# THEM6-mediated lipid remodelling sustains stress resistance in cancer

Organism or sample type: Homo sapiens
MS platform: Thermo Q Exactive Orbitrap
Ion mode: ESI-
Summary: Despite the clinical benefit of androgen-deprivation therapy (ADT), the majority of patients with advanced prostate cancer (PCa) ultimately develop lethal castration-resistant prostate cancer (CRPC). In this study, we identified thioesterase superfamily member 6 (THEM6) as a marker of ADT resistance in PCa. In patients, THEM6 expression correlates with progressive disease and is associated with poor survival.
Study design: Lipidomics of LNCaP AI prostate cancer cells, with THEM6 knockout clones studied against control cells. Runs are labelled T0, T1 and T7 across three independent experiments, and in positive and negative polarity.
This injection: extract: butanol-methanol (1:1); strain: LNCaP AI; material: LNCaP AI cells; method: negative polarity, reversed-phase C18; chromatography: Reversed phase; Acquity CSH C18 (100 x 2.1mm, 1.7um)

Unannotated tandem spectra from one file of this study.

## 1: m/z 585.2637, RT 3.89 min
465.304:100.0
96.960:20.7
585.265:16.3
466.309:4.9
500.733:3.9
392.995:3.8
517.317:3.7
518.741:3.6
348.314:3.6
533.761:3.5
540.411:3.3
241.122:3.1
106.897:2.8

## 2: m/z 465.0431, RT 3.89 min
96.960:100.0

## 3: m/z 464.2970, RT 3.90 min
96.960:100.0
464.291:2.0

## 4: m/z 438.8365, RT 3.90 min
366.041:100.0
177.220:97.7
96.970:93.3
402.813:93.1
395.311:87.6
208.811:83.0

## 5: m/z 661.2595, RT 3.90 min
465.304:100.0
194.902:13.7
96.969:6.6
466.308:6.4
96.960:5.4
176.890:4.8
176.936:4.6
154.081:4.3
78.959:4.0
517.243:3.9
499.190:3.8
194.946:3.7
446.418:3.5
252.304:3.5
275.054:3.3

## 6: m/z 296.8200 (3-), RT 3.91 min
278.810:100.0
176.936:29.5
296.820:20.4
78.959:9.9
216.854:6.3
279.810:5.1
196.895:4.6

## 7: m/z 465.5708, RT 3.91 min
96.960:100.0

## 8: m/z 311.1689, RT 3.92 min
311.169:100.0
183.012:4.6
259.791:1.5
180.128:1.5
93.975:1.4
284.190:1.2

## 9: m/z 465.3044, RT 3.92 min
465.305:100.0
96.960:31.4

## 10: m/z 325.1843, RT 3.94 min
325.185:100.0
93.569:1.5
171.161:1.5
90.327:1.4
118.222:1.3
170.522:1.3
76.182:1.2
56.708:1.2
63.634:1.1
51.757:1.1

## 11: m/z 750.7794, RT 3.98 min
456.846:100.0
96.970:26.7
438.836:24.2
420.825:23.7
216.928:23.4
176.936:21.5
194.946:21.5
318.877:19.9
340.141:13.8
223.257:13.2
576.347:13.2
78.959:11.5
138.995:11.5
97.050:11.4

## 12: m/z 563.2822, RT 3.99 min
465.305:100.0
96.960:10.0
466.308:7.9

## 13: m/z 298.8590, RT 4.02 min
280.809:100.0
248.869:17.8
224.079:16.3
60.992:14.9
57.013:13.1

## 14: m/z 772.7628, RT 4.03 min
442.807:100.0
460.818:57.5
424.797:49.2
176.936:48.0
504.678:45.4
523.182:45.3
315.897:43.9
359.437:43.4
203.054:42.6
137.934:39.5
315.939:39.2
160.073:37.2

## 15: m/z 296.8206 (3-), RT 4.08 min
278.810:100.0
176.936:30.1
296.820:17.3
78.959:12.6
216.853:5.8
196.895:4.5
279.810:3.9
278.878:2.5
91.318:2.2

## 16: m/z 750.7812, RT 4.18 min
456.847:100.0
438.837:61.5
96.970:45.6
420.823:23.8
216.928:16.1
349.977:15.2
673.172:15.1
550.292:12.9
67.888:11.6
71.982:11.6
55.946:9.4

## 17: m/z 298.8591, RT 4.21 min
280.809:100.0
78.959:19.8
227.757:17.9
215.184:17.5
218.855:14.5

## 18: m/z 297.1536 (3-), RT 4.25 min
278.810:100.0
297.153:67.7
176.936:34.9
279.810:18.8
78.959:13.2
216.853:7.3
278.881:3.8
198.919:2.0

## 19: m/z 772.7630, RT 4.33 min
442.807:100.0
460.816:74.9
446.971:23.5
176.936:22.1
96.970:19.5
73.101:17.4

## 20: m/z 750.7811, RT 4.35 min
456.850:100.0
96.970:28.0
420.823:27.8
176.937:22.9
194.946:22.0
135.977:17.2
329.887:14.4
157.871:14.2
71.017:13.8
509.802:13.0
457.956:12.9
64.935:11.8

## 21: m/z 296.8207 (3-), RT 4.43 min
278.810:100.0
176.936:37.0
296.820:19.9
78.959:11.9
279.810:7.2
216.854:6.0
91.323:3.0

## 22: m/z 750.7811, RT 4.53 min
456.847:100.0
96.970:38.0
420.826:36.4
438.834:24.8
176.936:24.4
216.929:22.5
90.078:20.9
194.947:20.6
198.918:19.7
602.423:18.3
402.815:18.1
147.006:16.9

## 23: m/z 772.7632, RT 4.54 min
442.808:100.0
424.798:49.1
460.818:37.3
478.830:30.5
96.970:26.6
399.858:25.3
123.918:23.4

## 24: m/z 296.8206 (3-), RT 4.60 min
278.810:100.0
176.936:31.2
296.821:18.6
78.959:12.3
279.810:5.1
216.854:4.7
196.896:4.1
178.885:3.8

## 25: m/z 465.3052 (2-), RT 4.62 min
465.304:100.0
96.960:8.5
870.107:5.4
212.960:5.4
196.361:5.1
801.853:5.1
752.068:5.0
163.649:4.6
147.797:4.5
103.178:4.3
94.055:4.2
70.011:4.2
118.126:4.2
95.661:4.0
90.558:3.6

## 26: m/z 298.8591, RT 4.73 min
280.810:100.0
290.958:19.1
254.993:18.3
88.071:17.2
56.000:13.5

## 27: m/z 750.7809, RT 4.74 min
456.848:100.0
420.824:52.6
438.835:46.4
194.947:23.4
216.928:18.9
176.936:16.2
550.561:13.8
539.122:13.5
400.955:13.2
195.209:12.8
122.879:12.6
152.927:11.4

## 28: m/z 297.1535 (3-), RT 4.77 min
278.810:100.0
297.153:70.7
176.936:43.8
279.810:23.5
78.959:13.3
216.853:5.8
196.895:5.2

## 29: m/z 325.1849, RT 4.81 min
325.184:100.0
183.012:1.2
111.039:1.1
128.931:0.9

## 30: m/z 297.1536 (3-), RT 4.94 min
278.810:100.0
297.153:75.0
176.936:45.3
279.810:25.3
78.959:13.8
216.854:6.8
158.926:5.3
278.885:2.9
196.895:2.3
178.885:2.2
198.918:2.0

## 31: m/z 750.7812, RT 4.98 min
456.847:100.0
420.827:23.5
194.947:18.8
438.835:18.6
96.970:18.1
318.878:13.8
78.959:13.7
569.532:12.1
281.337:12.0
150.908:11.0
249.192:10.9
428.171:10.7
303.335:10.1

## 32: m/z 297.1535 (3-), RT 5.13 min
278.810:100.0
297.153:98.8
176.936:66.2
279.810:19.3
78.959:13.8
158.925:7.5
278.884:3.5
196.896:2.5
216.855:2.5
554.694:2.4
135.516:2.0

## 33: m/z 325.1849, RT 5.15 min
325.185:100.0
183.011:2.0
254.501:1.0

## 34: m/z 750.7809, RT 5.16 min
456.847:100.0
420.824:44.2
96.970:26.9
194.946:19.6
438.836:17.5
340.260:14.3
340.862:13.3
318.878:12.9
378.953:12.3
510.520:11.6
539.798:11.5
99.044:11.1
292.842:11.0
63.955:9.4

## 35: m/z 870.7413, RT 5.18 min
442.806:100.0
576.812:76.3
105.875:53.9
119.050:50.8
92.123:45.4

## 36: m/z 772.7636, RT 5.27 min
442.807:100.0
478.829:95.3
460.821:95.0
424.795:33.0
264.230:24.0
650.865:23.0
265.892:22.0
96.970:21.7
179.884:20.0
98.919:19.6

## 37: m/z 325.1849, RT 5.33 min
325.184:100.0
183.012:1.4
119.030:1.1
245.097:1.1
198.986:0.9

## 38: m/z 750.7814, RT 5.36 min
456.847:100.0
438.836:61.1
194.947:54.7
420.826:29.5
216.929:23.6
96.970:19.7
402.812:17.1
64.064:13.3
99.966:13.3

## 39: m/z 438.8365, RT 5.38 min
96.970:100.0
131.761:20.5
70.641:20.5
402.505:19.8
242.094:19.2
252.772:17.3
60.531:16.3
60.413:15.7
86.550:15.7
56.599:13.8

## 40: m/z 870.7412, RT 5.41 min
66.475:100.0
97.807:93.4
60.587:92.6
142.659:88.4
374.747:88.3
111.074:85.5
212.151:85.0
179.629:85.0
202.654:84.7
69.309:72.3

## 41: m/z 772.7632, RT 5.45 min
478.827:100.0
442.806:98.0
460.818:34.5
424.800:27.7
647.368:26.2
96.970:24.5
189.827:24.2
326.958:22.6
73.920:19.6
63.052:17.8

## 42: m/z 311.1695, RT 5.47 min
311.169:100.0
183.011:3.3
276.737:0.8
77.910:0.7

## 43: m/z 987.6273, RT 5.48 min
533.275:100.0
969.598:82.0
205.159:51.7
751.450:45.4
83.014:30.0
752.217:28.9
709.152:27.8
679.955:27.7
560.776:26.5
209.779:22.5

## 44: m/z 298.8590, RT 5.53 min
280.809:100.0
183.921:95.7
199.927:93.9
164.080:82.9
295.922:82.4
86.964:73.2
76.089:72.9
61.933:65.4
52.904:56.1
51.025:53.8

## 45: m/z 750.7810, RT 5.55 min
456.848:100.0
420.824:52.3
194.947:32.6
438.833:18.6
216.929:16.7
96.970:15.2
336.887:10.2
176.936:9.5
78.959:8.1

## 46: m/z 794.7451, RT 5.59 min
674.300:100.0
718.338:96.3
545.076:91.0
587.777:90.4
141.946:83.9
175.925:75.5
66.021:69.0
55.917:61.4

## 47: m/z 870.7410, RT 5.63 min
460.817:100.0
478.825:82.6
194.947:81.1
638.162:80.3
576.806:76.5
96.970:69.9
334.797:56.1
309.114:48.2
98.130:47.7

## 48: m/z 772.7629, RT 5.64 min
442.805:100.0
478.829:64.4
460.818:32.8
96.969:27.5
398.663:17.7
275.202:16.5
730.355:16.2
187.038:16.0
244.787:15.4
393.480:14.6

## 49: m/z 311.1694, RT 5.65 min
311.169:100.0
268.160:0.9
287.844:0.8
146.149:0.8
124.046:0.8
155.120:0.7
53.969:0.7

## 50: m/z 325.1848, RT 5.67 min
325.184:100.0
183.013:1.6
168.912:1.0
62.046:1.0
122.134:0.9
142.974:0.9
65.959:0.9
100.967:0.8
53.998:0.7

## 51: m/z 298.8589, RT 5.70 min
183.064:100.0
234.002:93.0
248.873:84.0
280.808:82.1

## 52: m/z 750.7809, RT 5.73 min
456.846:100.0
420.826:52.3
194.946:44.6
438.837:44.2
216.929:20.6
96.969:18.5
402.813:17.8
730.804:11.8
557.223:11.3
92.990:10.0

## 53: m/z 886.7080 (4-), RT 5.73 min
592.775:100.0
574.762:50.4
690.748:37.3
556.749:37.2
538.738:36.2
3384.297:15.5
3266.366:14.7
2175.755:12.0
458.773:11.8
476.798:11.5
762.700:10.7
547.029:9.0
317.359:9.0
298.359:8.7
551.226:8.6
242.817:8.3
284.805:7.6

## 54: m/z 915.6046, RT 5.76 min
277.181:100.0
915.603:69.0
607.397:54.3
389.234:37.2
411.155:18.9
796.856:18.3
643.773:17.6
437.254:17.5
309.034:16.7
374.857:15.7

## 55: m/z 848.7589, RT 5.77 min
456.843:100.0
96.969:33.7
194.947:28.3
513.769:25.5
330.372:25.0
470.682:24.5
281.035:22.3

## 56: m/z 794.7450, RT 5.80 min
526.747:100.0
91.325:93.8
96.970:85.8
116.173:61.7
177.587:56.0
176.305:51.0
145.688:49.3
84.125:48.6
57.696:43.7

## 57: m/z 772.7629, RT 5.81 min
478.829:100.0
442.808:53.2
460.818:37.8
194.947:34.6
424.794:31.5
285.175:27.1
635.864:26.3
477.504:24.6
262.297:24.0
97.938:23.4
87.872:21.6
73.990:20.7

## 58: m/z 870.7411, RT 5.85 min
576.807:100.0
460.817:82.8
442.807:64.5
176.937:62.9
96.970:59.7
649.341:58.5
629.117:53.6
522.771:51.0
303.300:47.6
319.013:47.2
393.056:46.5
402.202:44.0
452.245:41.9
70.101:37.9
74.016:37.5

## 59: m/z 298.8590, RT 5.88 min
280.811:100.0
162.804:92.9
202.258:69.7

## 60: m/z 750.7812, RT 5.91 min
456.846:100.0
420.825:54.0
438.834:53.1
176.936:38.2
96.970:36.7
402.816:35.0
194.946:24.2
216.928:23.7
318.878:11.2
253.865:11.0
213.118:10.0
162.997:9.6

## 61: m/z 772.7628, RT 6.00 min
478.828:100.0
442.806:94.4
460.821:58.8
216.929:23.9
424.795:23.7
576.806:23.1
176.938:23.0
382.402:22.9
522.773:22.7
347.033:21.5
96.969:21.5
533.855:20.8
727.224:20.6
248.836:19.2

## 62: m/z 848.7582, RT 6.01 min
456.844:100.0
194.946:45.9
650.616:24.4
96.969:24.3
348.306:23.2
147.986:20.8
112.088:18.5

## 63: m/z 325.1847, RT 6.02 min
325.184:100.0
183.012:1.9
267.333:0.9
178.959:0.9
173.023:0.9
146.060:0.8
124.995:0.8
87.021:0.7

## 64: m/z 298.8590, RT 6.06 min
91.324:100.0
122.358:40.3
166.552:38.3
247.515:38.2
88.040:37.6
58.847:37.2
60.317:34.5

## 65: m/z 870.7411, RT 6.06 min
96.969:100.0
131.915:69.7
442.808:67.9
153.085:62.1
512.533:61.6
87.869:53.9
441.914:50.3

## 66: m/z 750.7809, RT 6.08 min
456.847:100.0
420.825:58.7
96.970:36.4
438.835:21.0
194.947:16.5
318.877:16.0
176.936:15.4
216.929:12.4
336.885:10.9
325.944:10.7
267.038:10.7
62.012:10.0

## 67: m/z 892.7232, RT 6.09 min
544.753:100.0
598.785:98.8
580.776:70.5
520.789:67.4
827.052:56.6
765.063:52.6
630.663:50.7
346.123:47.3
62.950:42.5

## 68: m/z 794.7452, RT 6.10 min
706.976:100.0
774.564:100.0
87.870:91.7
553.228:89.5
521.664:83.8
296.130:81.8
98.984:74.4
96.970:74.0
69.964:67.9

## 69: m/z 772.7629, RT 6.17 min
442.806:100.0
460.819:92.6
478.827:64.3
424.797:26.6
194.947:21.4
279.229:16.1
100.979:15.3
65.965:14.4

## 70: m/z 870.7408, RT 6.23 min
96.969:100.0
442.805:76.8
108.360:59.0
77.562:57.3
200.345:52.6
106.430:51.7
88.905:48.5

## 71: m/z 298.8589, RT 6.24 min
197.546:100.0
124.551:83.6
60.080:74.5

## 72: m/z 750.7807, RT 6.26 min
456.847:100.0
420.825:85.2
96.969:54.2
438.835:48.8
194.947:46.6
216.929:18.2
583.001:17.7
176.937:14.8
506.886:13.3
123.919:13.1
300.866:12.7
318.878:10.7
213.193:10.5
133.093:10.4

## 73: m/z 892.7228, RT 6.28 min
598.787:100.0
544.755:61.6
348.132:51.6
73.914:42.9
110.901:37.7

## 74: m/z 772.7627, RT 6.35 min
442.808:100.0
478.828:88.9
460.817:58.5
424.798:51.4
96.970:49.8
710.648:31.4
213.941:28.8
419.304:26.5
403.061:26.0
70.096:20.9
61.031:19.4
